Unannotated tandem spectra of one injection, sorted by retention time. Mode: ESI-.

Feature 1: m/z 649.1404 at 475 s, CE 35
560.7404 11
562.9959 22
595.3657 9
604.9525 100
605.5963 3
607.2384 55
627.8177 18
632.9522 8

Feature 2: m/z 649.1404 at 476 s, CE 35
504.9546 2
557.6585 3
564.1354 21
565.2770 1
582.3871 4
603.7335 1
605.0692 4
606.3449 100
607.0588 7
626.5891 27
627.2552 11
631.5406 11
641.0490 9

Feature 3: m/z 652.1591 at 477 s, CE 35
383.3185 25
506.1251 51
561.5201 35
564.0949 21
578.5992 13
606.0131 100
608.4138 10
616.0617 22
629.6923 27
633.7872 12
634.4855 41

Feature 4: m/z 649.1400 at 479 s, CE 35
270.0456 17
333.8949 18
421.0442 25
560.9769 10
563.8192 7
580.0847 21
584.1793 20
588.4827 8
589.3370 4
591.0797 10
604.7114 100
605.3413 50
605.9540 8
607.2374 71
608.8624 19
628.1299 30
632.7307 8

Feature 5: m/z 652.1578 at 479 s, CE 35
388.2549 10
405.8201 30
489.3212 17
505.8450 13
534.5093 39
550.0648 18
562.8911 30
566.6569 14
570.1516 6
580.0394 14
583.7598 27
605.7954 59
607.9376 100
619.6802 30
621.8079 27
625.1409 6
628.7661 4
630.6476 18
633.3600 38
634.0125 10

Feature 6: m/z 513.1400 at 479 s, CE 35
163.0222 21
186.8743 3
190.9637 2
210.8873 5
227.2520 2
256.9599 2
349.2791 100
378.9039 3
406.8248 5
423.4523 4
425.0940 5
429.0933 4
443.7662 1
454.8148 12
466.9579 30
468.2002 22
469.0988 13
476.9703 8

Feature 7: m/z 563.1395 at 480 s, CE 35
269.2016 100
270.0888 1
311.1563 6
416.9384 2
431.2632 20
442.9179 4
516.8243 2
518.9627 1
554.4813 2

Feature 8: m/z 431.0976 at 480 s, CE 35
220.8695 4
240.9774 2
268.1183 6
269.1792 100
270.1337 4
281.2245 1
332.9604 4
342.9370 2
370.1610 1
384.8676 3
386.7714 5
391.9748 2
395.0077 2
400.9227 2
403.0506 2
407.7351 2
411.1599 3
413.0332 2

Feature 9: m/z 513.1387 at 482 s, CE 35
144.9858 4
163.0773 39
203.1344 4
290.7411 4
349.0774 100
362.3339 20
367.2621 1
422.8668 9
423.9498 5
425.7297 4
439.0779 5
466.7703 10
469.2253 35
495.1288 3

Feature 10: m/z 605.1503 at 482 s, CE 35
253.2376 3
269.0702 100
270.1875 18
311.1888 10
311.8755 1
335.6506 2
340.8454 1
353.2075 2
443.1072 10
444.6948 3
473.1693 33
474.2214 12
515.7645 2
538.0474 2
545.2566 35
546.2281 13
559.9572 9
563.2578 47
564.2416 32
587.7749 1
599.4693 1

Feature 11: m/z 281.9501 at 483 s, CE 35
190.0523 1
193.9884 1
220.8984 1
235.9913 100
238.1110 3
253.7144 4
263.8406 2
268.1003 1

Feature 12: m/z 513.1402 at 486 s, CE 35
145.1900 5
163.0499 33
349.0888 100
371.7146 8
376.7250 6
394.4244 15
403.7033 9
409.2103 4
415.2354 2
423.0226 3
424.0614 1
433.3683 2
450.8834 3
466.2287 5
467.1591 5
469.2884 32
475.7846 5
495.0889 5
505.4462 6

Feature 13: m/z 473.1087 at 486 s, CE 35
163.8444 2
231.2236 2
268.0894 30
269.1497 100
270.1930 10
283.0961 2
308.2698 1
309.1805 1
311.1108 4
326.8158 2
383.0133 1
413.0869 7
414.3481 2
427.2108 1
429.0405 2
431.2618 2
449.3612 1
450.7229 2
455.4913 3
457.7692 1
464.4260 1

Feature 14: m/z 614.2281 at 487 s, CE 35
204.9596 69
215.9176 12
377.9369 38
439.1343 16
467.7700 6
523.9092 12
524.8585 23
525.7228 77
527.3911 13
530.2585 22
542.1938 17
556.7813 25
567.8035 100
570.8109 46
582.4301 30
585.3782 55
591.3557 15
595.5869 34
596.3033 11

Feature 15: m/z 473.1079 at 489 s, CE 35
253.2139 1
268.0613 34
269.1685 100
270.1061 7
283.1384 1
291.2903 2
297.1302 3
311.2849 16
323.1127 3
340.9759 3
370.0550 1
371.3190 2
388.7095 3
413.1808 15
414.2169 2
427.0713 10
428.1422 1

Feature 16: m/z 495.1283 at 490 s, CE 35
144.9576 98
163.1859 32
186.8225 13
229.1172 50
244.9302 24
306.9186 39
308.9235 18
348.1404 35
397.1832 8
405.0102 13
407.1711 21
420.9735 89
422.0829 36
448.9145 87
449.9399 35
451.7292 14
467.1393 33
472.0196 69
476.8156 100
480.4619 11

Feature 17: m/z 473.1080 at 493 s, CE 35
160.9160 1
163.8456 2
253.0811 6
268.0539 34
269.0490 100
270.2397 11
283.2725 2
311.1004 8
323.1571 2
325.1770 3
326.8401 2
385.4733 1
395.2685 1
413.1457 1
427.0296 3
445.7816 1
454.6751 1
456.0290 1
458.3883 3

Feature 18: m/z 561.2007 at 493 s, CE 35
269.0491 36
356.3212 38
414.9236 7
419.0118 8
428.1288 7
468.9980 10
470.6622 79
489.4407 37
498.8432 8
504.6833 34
515.2488 17
516.7161 16
528.7089 30
530.3219 28
537.9304 45
542.8000 10
543.7801 100

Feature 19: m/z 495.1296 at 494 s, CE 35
145.0125 43
163.0543 13
204.8193 10
215.1513 5
227.1952 10
233.1406 25
289.9832 6
304.7388 8
332.8219 10
380.3809 100
404.8238 25
406.9786 14
410.7409 23
420.9568 10
421.8246 15
431.3038 15
432.2843 14
435.1906 35
449.0364 40
452.2349 29
453.4084 11
485.3538 34

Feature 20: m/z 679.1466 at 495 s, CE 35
284.1162 7
345.1508 5
590.9229 6
605.9571 4
633.5308 35
635.1578 100

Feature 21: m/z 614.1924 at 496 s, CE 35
434.0236 43
468.6938 10
568.0308 37
568.9700 47
570.0046 67
571.3823 40
595.8182 98
605.0761 100

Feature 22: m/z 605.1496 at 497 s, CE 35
267.8701 2
269.1154 100
270.0801 25
283.2386 4
400.9705 2
443.3118 5
444.2797 5
473.3902 27
474.2822 12
507.0313 1
515.8314 2
527.4221 3
542.0395 3
545.2178 27
546.3315 27
559.8454 10
561.5748 2
563.2906 36
564.3149 31
570.0298 6
597.9296 2

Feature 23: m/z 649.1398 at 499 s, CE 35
269.2794 1
421.0679 4
564.2160 8
587.2087 3
588.3951 6
602.6655 5
604.2397 6
605.2162 100
605.9572 4
629.3248 2
630.6804 2

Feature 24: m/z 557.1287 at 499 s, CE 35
349.2145 2
451.7996 2
461.1113 1
469.7970 6
472.9662 5
482.8323 2
510.7670 7
513.2501 100
526.7005 3
533.9412 1

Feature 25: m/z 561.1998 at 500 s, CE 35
394.6827 11
470.3578 90
487.1703 38
499.5119 24
504.8327 44
514.9112 100
515.8616 17
517.0377 46
517.7325 28
530.8513 29
537.9732 61
539.9377 60
540.9879 12
542.7943 33
543.5800 16
551.8911 8

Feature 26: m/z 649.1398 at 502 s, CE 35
268.9661 1
499.3453 4
559.2933 7
564.5490 12
572.9026 2
581.0123 9
581.7169 3
588.1022 2
589.5916 3
600.4219 6
603.2211 1
605.3013 100
612.6131 10
616.7553 4
627.1805 13
630.9214 2

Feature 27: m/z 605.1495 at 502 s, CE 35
269.0805 100
270.0417 2
293.3093 1
311.0442 4
311.8135 2
383.2952 4
413.4124 1
443.2423 5
455.2886 3
473.4234 33
516.9692 2
545.2181 37
550.9163 2
559.3207 4
561.3563 1
563.1985 57
564.2927 3
583.8582 1
587.4070 2
591.1751 3

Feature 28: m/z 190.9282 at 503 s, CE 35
146.9137 100

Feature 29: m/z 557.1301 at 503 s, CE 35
395.3074 1
412.1716 1
467.3679 2
468.0814 3
471.4691 3
513.3337 100
524.9720 2
533.5605 2
547.9083 3

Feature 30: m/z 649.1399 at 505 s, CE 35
269.1018 4
531.3076 8
541.3158 1
564.9858 7
574.1934 4
588.7737 2
589.3898 7
603.0295 9
605.2870 100
616.8542 6
640.7667 2

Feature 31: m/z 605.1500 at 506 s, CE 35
269.0202 100
279.0712 2
311.1743 4
443.1349 5
473.3221 31
515.3443 1
537.8673 3
543.5557 1
545.1750 45
558.8499 4
560.5170 3
563.2834 64
573.3816 3
585.9722 1
595.7248 1

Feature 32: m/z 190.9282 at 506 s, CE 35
85.0007 1
146.8517 100

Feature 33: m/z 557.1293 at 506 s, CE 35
162.9505 1
406.8248 2
420.9728 2
445.5100 1
450.8565 2
469.3102 3
471.0656 1
494.8234 4
495.9866 2
511.3337 6
513.0405 100
513.8611 1
524.9583 4
533.7597 5
538.7209 4

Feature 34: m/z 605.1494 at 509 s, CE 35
197.1334 1
269.1634 100
308.9500 1
311.1139 3
412.9686 1
443.3997 3
455.1495 4
473.3300 28
517.8360 1
543.9069 2
545.2226 35
558.8604 1
561.6166 1
563.3826 56
564.2277 2
573.9747 4
578.7266 2
581.7047 3
582.3992 2

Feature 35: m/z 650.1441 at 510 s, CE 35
216.9985 10
415.0126 4
538.9891 3
559.6419 23
560.7126 10
575.8842 10
587.8530 5
588.7733 15
604.3730 63
605.1664 19
606.2560 91
617.7952 100
618.6583 13

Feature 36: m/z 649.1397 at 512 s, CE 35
285.3203 15
361.0358 11
436.9910 19
533.7346 17
543.0596 15
568.0144 18
577.9853 7
582.7214 14
604.6561 67
605.2929 48
606.6841 23
627.4696 100
628.3154 71
632.9985 14

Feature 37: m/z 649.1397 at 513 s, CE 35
469.9635 15
473.3574 4
505.1644 11
542.2130 4
558.6898 28
560.4352 9
562.5762 9
563.3391 6
565.8796 8
579.0071 6
586.7635 7
603.5926 31
604.9430 6
606.3237 100
622.8915 13
628.1870 19
631.6917 21
634.7903 3

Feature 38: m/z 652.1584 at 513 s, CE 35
348.9542 28
550.1297 41
562.7966 100
565.9976 52
583.9572 62
606.0523 74
606.7425 42
608.9271 38
642.9454 93

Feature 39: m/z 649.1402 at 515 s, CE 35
422.4409 24
487.0252 25
540.9844 28
588.6583 9
605.0787 100
605.8638 40
606.9499 5
607.8005 22
628.2007 19
633.1376 42
634.8600 46

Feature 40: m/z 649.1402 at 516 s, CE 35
269.1215 9
587.1108 14
595.5812 11
597.1589 4
603.9892 34
604.9342 6
606.2631 100
626.7072 50
640.6047 46

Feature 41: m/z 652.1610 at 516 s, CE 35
536.1765 16
558.4182 11
562.7420 13
606.2236 100
608.2352 29
616.4428 36
629.1237 74
634.2333 45
642.6575 48

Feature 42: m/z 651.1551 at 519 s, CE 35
421.1117 8
560.8138 11
566.8212 7
577.4475 26
583.4691 26
604.8931 93
605.6738 22
607.2156 100
608.2097 3
619.0136 19
623.0671 31
623.8686 4
627.8954 57
632.4763 27

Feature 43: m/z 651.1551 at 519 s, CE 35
490.4361 26
520.8978 45
563.3191 48
579.7947 43
590.7482 40
605.8928 100
606.5023 15
608.3242 90
616.2065 23
620.4078 65
624.7170 64
628.9312 81
629.9332 27
630.7366 84
633.6631 43

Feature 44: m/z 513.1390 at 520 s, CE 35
163.0698 10
177.2227 8
189.0003 5
211.0403 5
216.9284 10
349.2607 100
367.2932 9
412.8467 10
424.7414 13
425.3695 3
432.2975 4
450.6967 3
466.7263 28
467.5285 16
469.2763 34
494.7217 6
496.1012 3

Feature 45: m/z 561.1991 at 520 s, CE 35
254.0390 23
275.2957 32
370.0734 16
390.2001 23
458.7106 24
470.8980 38
489.1999 7
504.5039 39
514.6054 14
515.8826 35
530.4213 19
533.1719 43
538.2111 100
542.5354 54
543.9379 47

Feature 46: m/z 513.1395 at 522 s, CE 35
163.0769 32
349.1285 100
395.2404 10
406.8276 6
423.1105 8
424.0323 4
424.8886 11
448.7880 8
467.3810 37
468.9852 38
482.8903 6
494.8947 18
499.0419 2
503.8319 7

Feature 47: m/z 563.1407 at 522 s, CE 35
269.1409 100
270.0576 1
293.2211 1
311.1758 4
371.2208 1
417.8286 1
431.2961 21
443.1990 4
472.7703 2
489.1005 1
553.9030 1

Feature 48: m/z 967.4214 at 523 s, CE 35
342.2402 88
922.7015 100

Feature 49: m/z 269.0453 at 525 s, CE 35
111.1325 2
119.8540 1
140.9611 1
148.8097 6
151.1066 9
159.1466 3
170.1161 4
171.0570 3
181.0093 14
185.0718 4
195.8652 6
197.0272 20
201.2019 5
210.0981 2
223.0257 100
223.9931 4
225.1176 72
226.0148 10
241.1130 7
251.0789 11
254.2804 2

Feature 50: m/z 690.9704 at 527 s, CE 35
388.1683 13
511.7938 11
551.0263 10
560.1318 20
605.3001 60
616.3503 18
644.7461 100
645.8849 16
653.4151 14
672.7122 11
682.1211 11

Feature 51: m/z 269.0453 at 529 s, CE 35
117.0323 5
139.1277 8
149.0477 36
151.0793 6
163.0179 11
165.0411 4
169.1469 8
175.8171 6
180.1486 7
180.9401 33
182.9651 29
196.0422 5
197.1672 14
198.1016 10
200.9898 37
209.0622 12
212.8824 13
223.0079 100
224.9551 91
227.0745 17
228.1162 6
250.9545 66

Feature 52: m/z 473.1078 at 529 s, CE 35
267.9970 26
269.1228 100
270.0514 9
283.1523 1
311.0954 8
324.9747 2
328.8908 2
396.4424 1
413.0454 6
426.9975 7
429.4978 4
445.9283 1
450.9539 2
455.1370 5

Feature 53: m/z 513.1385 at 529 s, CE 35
186.9985 13
349.3270 100
379.2519 24
393.8335 7
409.4413 23
446.9232 14
449.2451 9
452.2231 43
466.0172 17
467.1028 40
469.3345 71
484.5676 15
495.0388 69
495.9113 100

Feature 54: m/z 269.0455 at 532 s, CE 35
100.0646 4
116.8832 3
149.1252 29
151.1853 7
151.9160 3
159.0028 2
168.9109 3
181.1226 28
182.1606 14
182.9949 20
196.8206 1
201.1841 17
206.1453 4
207.0351 2
211.2468 2
221.0789 2
223.0873 100
225.0672 87
226.2707 14
227.0038 20
250.9226 41

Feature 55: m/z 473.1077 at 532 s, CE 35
268.0825 36
269.1140 100
270.1346 9
282.0548 3
282.9206 1
284.1737 1
291.9426 1
308.1619 3
311.0120 8
312.1401 2
323.1083 2
333.0911 2
339.0336 1
341.0303 4
379.0257 1
413.1549 6
414.1322 2
426.8364 5
428.1766 2
429.0117 7
454.8593 1
464.0302 2

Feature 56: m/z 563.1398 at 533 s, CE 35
269.1531 100
270.2856 1
293.3433 2
311.1516 3
341.2335 2
413.2812 1
431.2768 18
443.0544 4
519.4952 2

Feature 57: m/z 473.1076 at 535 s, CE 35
268.0897 42
269.1420 100
270.2088 4
284.2895 2
311.0637 10
323.2061 2
334.9853 2
367.9182 1
385.3618 1
400.0261 1
413.1303 8
414.2859 2
427.3148 5
428.7952 2
435.2301 4
436.9191 8
444.4670 3
450.1412 5
455.0775 2

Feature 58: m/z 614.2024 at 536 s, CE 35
344.2547 30
467.8448 44
469.0153 44
524.0004 27
524.9433 14
526.0047 14
527.3145 32
542.8676 16
551.9434 83
558.7499 44
568.6547 66
569.6783 41
585.9681 40
590.7395 48
595.7997 100
599.5507 46

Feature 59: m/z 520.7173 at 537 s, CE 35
323.2966 27
331.3356 19
417.2724 35
474.2018 100
497.1937 50

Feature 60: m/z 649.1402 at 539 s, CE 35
340.1319 2
418.8008 2
431.3394 4
513.5460 3
558.8174 10
564.5250 3
602.6606 22
603.6999 1
604.7451 6
605.3631 100
607.1677 3
630.7783 6

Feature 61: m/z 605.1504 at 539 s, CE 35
269.0994 100
311.1581 7
443.3369 6
455.2970 1
470.9395 2
473.2177 33
515.5587 3
519.3072 2
527.3593 1
532.0834 2
532.7094 2
542.6675 2
545.3771 26
558.9433 3
561.5682 3
563.3687 54
564.2755 2
587.0983 2
588.2684 1

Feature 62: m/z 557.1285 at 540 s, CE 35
427.5222 4
439.8198 2
469.1512 2
482.9694 3
488.9094 3
489.6553 1
511.7888 6
513.1732 100
524.5313 2
538.8911 10

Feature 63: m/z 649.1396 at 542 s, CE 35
299.2289 3
456.8729 5
487.2057 2
541.2459 2
542.9460 2
560.4788 2
564.0580 2
574.7667 3
584.9084 4
589.4435 4
602.4507 6
603.0756 1
605.1997 100
606.3024 7
607.2524 2
618.1492 1

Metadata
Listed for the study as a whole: Petroselinum crispum, blank sample
Instrument: LTQ-FT (Thermo Fisher Scientific)
Sample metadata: organism: Petroselinum crispum; cultivar: Paramount; treatment: cultivation shelf grown, 15N labeled
Title: LC-MS analysis of parsley
